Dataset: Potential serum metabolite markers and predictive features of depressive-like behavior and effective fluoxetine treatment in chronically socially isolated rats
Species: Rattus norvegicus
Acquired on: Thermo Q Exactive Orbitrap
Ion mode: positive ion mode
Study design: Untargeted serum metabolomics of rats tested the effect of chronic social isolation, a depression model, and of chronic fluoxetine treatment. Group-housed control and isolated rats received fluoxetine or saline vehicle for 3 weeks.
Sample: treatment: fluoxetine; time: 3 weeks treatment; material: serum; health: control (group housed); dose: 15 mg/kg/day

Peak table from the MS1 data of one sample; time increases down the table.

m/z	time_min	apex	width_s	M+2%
466.1745	6.18	8.5e4	13	-
641.2197	6.18	6.6e4	13	-
180.1379	6.18	5.5e4	17	-
238.0746	6.18	4.4e4	37	-
394.0783	6.18	4.1e4	17	-
71.0127	6.18	4.0e4	83	-
183.0096	6.18	3.4e4	46	-
150.0911	6.23	4.3e5	23	-
342.2629	6.23	3.4e5	17	-
168.1016	6.23	2.0e5	13	-
202.1433	6.23	1.2e5	17	-
290.1229	6.23	9.6e4	13	-
384.0496	6.23	4.6e4	20	-
145.0605	6.23	4.2e4	43	-
86.0234	6.23	3.2e4	106	-
200.1278	6.23	2.5e4	13	-
156.1381	6.29	5.5e5	13	-
84.0806	6.29	4.3e5	13	-
221.0359	6.29	3.3e5	17	32
174.1485	6.29	2.5e5	20	-
368.1543	6.29	1.5e5	10	-
258.2057	6.29	1.5e5	16	-
330.2632	6.29	7.2e4	10	-
130.0609	6.29	6.3e4	46	-
103.9550	6.29	5.3e4	203	-
199.1801	6.29	4.0e4	60	-
274.2006	6.29	3.7e4	23	-
143.1177	6.29	3.5e4	30	-
110.0963	6.29	3.3e4	13	-
214.1433	6.29	3.1e4	33	-
133.0632	6.29	3.1e4	60	-
209.1379	6.29	2.7e4	120	-
750.5386	6.29	2.6e4	33	-
241.0929	6.29	2.6e4	27	-
120.0806	6.34	4.8e5	20	-
342.3357	6.34	4.8e5	20	-
116.1068	6.34	4.7e5	16	-
370.3670	6.34	2.4e5	17	-
124.0867	6.34	1.4e5	16	-
390.3356	6.34	1.4e5	17	-
